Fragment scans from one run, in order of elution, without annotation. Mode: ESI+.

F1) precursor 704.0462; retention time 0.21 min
540.0063 4
602.0246 22
622.0161 6
644.0083 100
645.0108 19

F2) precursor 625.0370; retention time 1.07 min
393.9702 3
455.9877 2
475.9937 2
477.9891 4
540.0063 12
558.0159 4
622.0287 100
623.0319 18

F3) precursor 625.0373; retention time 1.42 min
393.9716 2
455.9857 2
475.9923 3
477.9890 5
540.0059 12
558.0182 4
622.0282 100
623.0312 19

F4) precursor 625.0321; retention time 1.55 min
393.9702 3
475.9936 2
477.9888 5
540.0059 13
558.0175 4
622.0286 100
623.0317 18

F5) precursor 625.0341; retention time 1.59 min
393.9725 2
455.9880 2
475.9977 3
477.9890 5
540.0073 11
558.0178 4
622.0289 100
623.0319 20

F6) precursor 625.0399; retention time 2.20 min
393.9715 3
455.9885 2
475.9949 3
477.9908 4
540.0068 12
558.0181 4
622.0287 100
623.0317 19

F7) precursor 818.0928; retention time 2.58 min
195.0947 6
197.0688 100
198.0725 18
644.0017 11
645.0122 4

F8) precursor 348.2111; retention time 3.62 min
123.1110 4
128.1071 16
129.1100 6
159.0036 3
166.1555 5
184.1691 100
185.1743 14
293.0920 4
348.2152 4

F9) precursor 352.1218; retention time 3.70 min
118.0656 3
145.0759 100
146.0760 12
163.0308 7
165.0494 5
171.0564 13
178.0417 2
188.0817 6

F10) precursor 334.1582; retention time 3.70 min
91.0543 4
131.0018 4
164.0400 67
165.0477 100
166.0480 9
167.0430 4
202.0533 4
299.1173 12
300.1317 5
316.1501 18
317.1303 35
319.1218 5
334.1586 38

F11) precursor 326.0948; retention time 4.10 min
91.0554 3
106.0650 49
107.0691 5
132.0685 4
133.0765 5
134.0593 19
137.0588 3
146.0584 4
150.0213 3
162.0559 14
163.0305 10
164.0410 10
165.0172 3
165.0470 100
166.0500 11
167.0464 5
177.0473 8
205.0441 4
275.1039 2
280.0918 3
308.0797 9
309.0890 6

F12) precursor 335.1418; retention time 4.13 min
135.0854 4
149.0172 4
163.0345 9
164.0399 84
165.0473 100
166.0356 5
166.0499 5
167.0436 5
317.1314 24
335.1420 36

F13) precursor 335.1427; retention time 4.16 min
163.0323 6
164.0394 80
165.0476 100
166.0441 7
175.0313 5
223.0275 6
259.0479 6
277.1402 4
317.1307 24
318.1379 7
319.1313 4
335.1427 42

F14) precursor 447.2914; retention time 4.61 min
97.0664 4
137.0449 15
139.0514 5
229.0332 4
447.2930 100

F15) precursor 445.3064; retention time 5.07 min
93.0726 4
97.1030 3
107.0860 3
123.0441 4
123.0816 3
133.0759 100
134.0805 6
139.0475 6
235.1324 4
241.0421 3
427.2953 3
429.2498 3
445.3068 52

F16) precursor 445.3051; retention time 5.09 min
99.0808 3
109.0996 4
125.0958 4
133.0758 100
134.0802 9
137.0454 4
139.0487 11
445.3048 61

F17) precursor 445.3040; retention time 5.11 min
81.0347 6
81.0679 4
99.0802 5
121.0380 4
125.0945 6
133.0751 100
134.0799 6
137.0482 9
139.0500 21
297.1338 5
339.1488 4
382.2746 5
387.2135 4
431.2611 4
443.2861 7
445.3028 30

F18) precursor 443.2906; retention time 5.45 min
93.0716 3
95.0857 4
133.0758 100
134.0796 11
135.0802 4
137.0549 4
147.1187 3
159.1176 4
165.0489 4
197.0749 4
237.1088 5
367.1780 3
441.2784 4
443.2905 93

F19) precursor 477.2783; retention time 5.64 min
83.0856 4
123.0439 3
123.0815 4
133.0753 4
135.1195 3
147.1159 6
165.0191 3
165.0475 100
166.0499 15
167.0424 4
189.0465 3
193.1222 12
211.1336 12
247.1277 7
277.2166 4
278.2182 3
293.2080 3
295.2274 3
459.2691 26
460.2728 4
475.2639 23
477.2726 8

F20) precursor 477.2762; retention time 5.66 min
97.0677 2
106.0640 2
109.0993 4
119.0862 3
123.0419 2
133.0753 3
139.1143 3
157.0989 3
165.0483 100
166.0505 9
166.1304 3
193.1218 17
211.1316 11
212.1381 3
238.2552 2
247.1277 4
319.1426 2
441.2472 2
459.2693 13
460.2683 5
475.2632 28
477.2728 6

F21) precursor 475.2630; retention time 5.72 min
91.0536 6
109.1000 4
111.0827 6
129.0680 7
131.0865 6
139.1115 33
155.1055 10
165.0473 91
166.0506 18
167.0471 9
189.0488 9
193.1229 18
197.0813 5
211.1327 22
293.2087 7
359.1818 4
415.9810 5
457.2560 4
475.2622 100

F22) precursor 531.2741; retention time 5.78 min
91.0547 3
111.0451 3
119.0857 100
120.0888 10
129.0537 3
133.0646 13
135.0788 5
263.1276 8

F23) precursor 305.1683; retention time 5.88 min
106.0639 2
132.0696 4
133.0767 2
150.0261 3
163.0335 5
164.0400 93
165.0475 100
166.0503 9
167.0450 3
305.1682 34

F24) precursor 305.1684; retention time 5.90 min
133.0760 4
139.0090 2
163.0337 9
164.0405 79
165.0473 100
166.0515 9
167.0455 4
303.3126 4
305.1682 31

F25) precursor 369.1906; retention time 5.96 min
123.0394 16
163.0322 61
164.0432 24
181.0824 14
191.1428 37
209.0764 18
257.0737 26
268.2621 50
313.1355 100
314.1328 14

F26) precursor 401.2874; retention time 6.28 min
165.0474 3
264.2711 12
265.2697 5
401.2878 100

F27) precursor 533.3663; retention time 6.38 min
197.0781 4
223.0937 6
357.1434 8
477.2899 6
533.3655 100

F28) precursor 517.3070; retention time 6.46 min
123.0438 6
164.0393 25
165.0448 18
197.0768 4
205.0790 100
206.0815 27
207.0768 8
477.2979 9
482.2911 3
517.3127 27

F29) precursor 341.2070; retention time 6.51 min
82.0682 5
95.0871 4
108.0844 4
123.0439 3
209.0797 3
250.2523 12
262.2539 100
263.2558 20
264.2687 7
323.2034 5
339.1797 4
341.2088 9

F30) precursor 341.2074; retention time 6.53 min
82.0544 2
96.0821 3
97.0650 3
108.0805 3
109.1035 3
135.1170 3
250.2558 6
262.2520 100
263.2544 15
264.2673 11
280.2654 3
282.2839 3
341.2068 5

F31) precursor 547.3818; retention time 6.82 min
105.0692 4
237.1131 4
243.1171 3
317.2047 10
371.1655 3
545.2998 6
547.3840 100

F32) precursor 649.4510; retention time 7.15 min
139.0754 4
189.0567 3
228.1642 3
343.2250 4
351.1811 3
353.1575 4
501.3030 4
647.3736 4
647.4488 5
649.4498 100

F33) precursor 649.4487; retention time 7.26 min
123.0399 7
265.1437 6
295.1552 4
315.1842 4
343.1680 4
385.1880 4
647.4456 5
649.4507 100

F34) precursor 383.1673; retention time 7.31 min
121.0646 70
123.0439 85
169.1014 52
209.0780 100
237.1114 87
324.3214 75
355.2214 66

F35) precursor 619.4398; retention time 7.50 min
125.9924 3
269.9358 3
289.9423 6
309.9510 3
331.9563 8
333.9501 4
351.9615 5
353.9530 4
393.9687 14
413.9775 7
415.9754 10
455.9865 14
457.9842 4
475.9919 10
477.9892 28
478.9826 4
540.0070 68
541.0057 5
558.0196 27
581.2523 19
582.2500 5
619.4396 100

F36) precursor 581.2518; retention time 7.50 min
123.0407 6
197.0727 4
233.1535 5
267.1280 5
351.1831 5
578.4081 7
579.3898 20
581.2490 100

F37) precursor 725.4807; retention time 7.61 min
121.0671 4
181.0820 4
722.5123 8
723.5209 5
725.4805 100

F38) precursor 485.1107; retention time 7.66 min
137.0623 20
149.0954 20
181.0886 23
197.0704 19
205.0808 29
209.0808 35
211.0857 21
223.0920 26
237.1102 46
281.1373 20
295.1467 17
353.1917 20
483.2530 19
485.1159 100

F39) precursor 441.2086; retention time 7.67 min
123.0428 87
123.0773 36
177.0892 42
181.0869 56
193.0828 32
235.0930 30
237.1100 100
251.1221 33
255.1244 45
439.2299 57

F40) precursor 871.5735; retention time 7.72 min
195.0983 4
295.1172 5
871.5806 100

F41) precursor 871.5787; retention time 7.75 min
195.0960 5
237.1071 6
539.2903 5
871.5771 100

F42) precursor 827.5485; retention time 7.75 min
137.0569 5
197.0804 4
224.0962 3
295.1543 4
827.5511 100

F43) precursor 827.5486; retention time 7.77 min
237.1111 4
327.1839 5
827.5510 100

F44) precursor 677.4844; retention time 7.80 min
223.0952 5
341.1598 6
390.3169 5
445.2444 5
677.4809 100

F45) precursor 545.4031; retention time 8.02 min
113.0600 8
123.0388 7
123.1164 6
137.0960 5
181.0871 7
198.0906 6
543.3387 6
545.4049 100

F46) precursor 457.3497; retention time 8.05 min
123.0443 9
123.0787 5
137.0563 6
165.0468 5
181.0849 5
237.1094 14
253.1022 5
253.1395 6
267.1175 9
455.3379 7
457.3502 100

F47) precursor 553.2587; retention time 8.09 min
123.0402 6
165.0462 6
179.0688 6
181.0834 7
197.0790 6
237.1083 10
249.1130 8
251.1281 6
253.1022 5
550.6324 12
551.2449 6
551.3364 6
553.2566 100

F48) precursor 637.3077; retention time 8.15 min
123.0404 5
147.1191 5
181.0813 4
195.0975 5
235.1302 4
237.1107 11
283.1156 5
293.1341 6
325.1606 4
337.0247 32
337.1573 5
393.0857 37
394.0883 8
469.1216 5
525.1791 41
526.1848 10
581.2457 100
582.2464 38
583.2510 10
634.4523 5
637.3040 43

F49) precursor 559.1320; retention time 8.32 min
123.0410 9
137.0566 4
181.0879 4
184.8931 5
209.0835 4
223.0613 6
224.1018 5
226.9510 5
237.1096 5
295.1557 8
301.2088 7
327.1849 5
357.0652 4
556.2953 5
556.3538 5
556.8563 5
557.3425 8
559.1306 100

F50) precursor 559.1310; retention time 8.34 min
123.0418 5
123.0793 5
137.0585 9
181.0840 9
187.1153 5
195.1005 5
197.0787 12
237.1090 8
253.1080 6
293.1395 8
295.1451 5
309.1667 6
337.1597 4
556.3475 5
557.3205 6
557.4260 4
559.1327 100

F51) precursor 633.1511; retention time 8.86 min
123.0415 8
137.0572 9
197.0826 5
209.0789 4
237.1101 9
277.1403 8
283.1208 5
295.1510 9
319.1864 4
327.1460 6
329.1611 6
343.1722 5
357.0696 7
443.2314 4
630.3138 4
631.4568 4
631.4885 5
633.1513 100

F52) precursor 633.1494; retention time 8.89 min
137.0584 3
181.0845 2
193.0846 4
195.1015 3
197.0799 3
221.1152 2
223.0656 2
225.0523 2
242.8473 2
255.1182 4
293.1331 2
311.1486 2
329.1558 5
329.2359 2
355.0730 2
356.0721 3
357.0694 4
385.1874 2
631.3297 3
631.4562 4
631.5068 2
633.1514 100

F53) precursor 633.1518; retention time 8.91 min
123.0431 4
137.0573 2
181.0833 5
195.0977 2
197.0783 3
209.0766 3
223.0642 4
226.0436 2
235.0928 2
237.1049 2
283.0501 2
295.1472 3
299.0623 3
300.0672 2
301.0595 4
311.1422 2
355.0699 2
356.0674 3
357.0608 3
358.0794 2
631.4557 5
633.1504 100

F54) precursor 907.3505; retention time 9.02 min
123.0404 1
237.1068 1
251.1164 1
267.1182 1
297.1341 1
455.2232 1
515.1951 2
907.3497 100

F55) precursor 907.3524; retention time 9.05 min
205.0367 3
267.1232 2
311.1452 2
349.1992 2
907.3509 100

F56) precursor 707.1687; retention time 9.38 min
123.0425 3
137.0550 4
179.1042 3
193.0852 2
197.0785 3
198.8607 2
209.0806 2
237.1061 3
267.1164 2
268.0017 2
271.1161 2
295.1463 3
301.0619 2
311.1472 2
323.1458 3
351.1740 2
356.0692 3
357.0636 2
361.0282 2
705.3741 3
705.5500 3
707.1688 100

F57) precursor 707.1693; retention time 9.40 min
123.0406 3
137.0588 2
184.8890 1
193.0867 2
195.1009 2
197.0829 1
235.1322 1
237.1081 2
255.1214 2
299.0600 2
301.0632 2
311.1392 1
323.1483 1
355.0700 1
357.0687 3
359.0261 1
360.0399 2
361.0241 2
362.0282 2
705.3839 1
705.4531 2
707.1686 100

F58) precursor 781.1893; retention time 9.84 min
123.0418 4
137.0584 3
195.0959 2
223.0656 2
225.0434 2
225.0634 3
237.1089 5
253.1021 2
285.0107 3
295.1499 2
300.0681 3
355.0701 5
356.0660 5
357.0689 7
359.0264 3
360.0323 4
371.0980 2
372.1016 2
423.2314 2
425.2129 2
779.4318 2
781.1882 100

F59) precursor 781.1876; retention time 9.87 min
123.0429 4
177.0901 4
181.0828 5
184.8890 3
195.0994 5
197.0784 7
209.0794 6
237.1088 4
253.1340 3
271.1175 3
289.1011 3
295.1515 3
299.0609 3
323.1504 3
325.1618 3
329.1564 3
349.1657 4
355.0720 4
369.1920 4
385.1789 4
393.1828 3
781.1890 100

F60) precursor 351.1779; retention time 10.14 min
123.0409 28
163.0741 13
177.0897 8
179.0676 29
179.1049 6
181.0818 10
193.0810 19
221.1145 19
223.0912 10
233.1115 9
235.0930 100
237.1114 34
251.1210 7
263.1266 8
265.1054 9
291.1546 15
293.1344 98
294.1382 19
295.1124 6
295.1467 9
349.1860 17
351.1735 64

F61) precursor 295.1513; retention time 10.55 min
90.9795 6
123.0402 12
123.0790 4
137.0566 7
158.9666 4
163.0706 3
177.0906 4
179.0681 100
179.1047 4
180.0717 9
181.0808 4
195.0972 23
207.1019 7
235.0934 26
235.1279 11
237.1077 89
238.1115 10
293.1368 14
295.1519 16

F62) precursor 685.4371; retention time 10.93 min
123.0418 4
137.0571 4
158.9654 1
181.0864 2
183.0624 2
193.0838 1
197.0799 1
209.0784 1
235.1307 2
237.1138 1
253.1030 2
253.1398 1
255.1192 1
267.1208 3
295.1515 2
311.1471 2
323.1469 1
325.1584 2
329.1531 2
367.1715 2
385.1853 2
685.4357 100

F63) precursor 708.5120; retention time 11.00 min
123.0438 11
132.9889 9
137.0566 9
181.0850 15
195.0974 9
197.0773 12
237.1075 13
267.1214 9
295.1540 9
311.1472 13
329.1603 11
425.2133 8
439.2027 23
495.2666 75
496.2722 19
551.3266 83
552.3354 37
607.3920 100
608.3934 31
663.4545 67
664.4600 43
665.4630 14

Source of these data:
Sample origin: Rhinoceros unicornis
Mass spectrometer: maXis
Study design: Serum metabolomes of three rhinoceros species (black, greater one-horned, southern white) were profiled by untargeted LC-MS/MS. Serum was analysed undigested and after in vitro digestion, with blanks, pools and standards as controls.
Preparation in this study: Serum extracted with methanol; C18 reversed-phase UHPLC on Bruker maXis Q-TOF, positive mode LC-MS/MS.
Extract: methanol
Material: serum
Treatment: digested
Data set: SD Zoo - Rhino serum - 2020
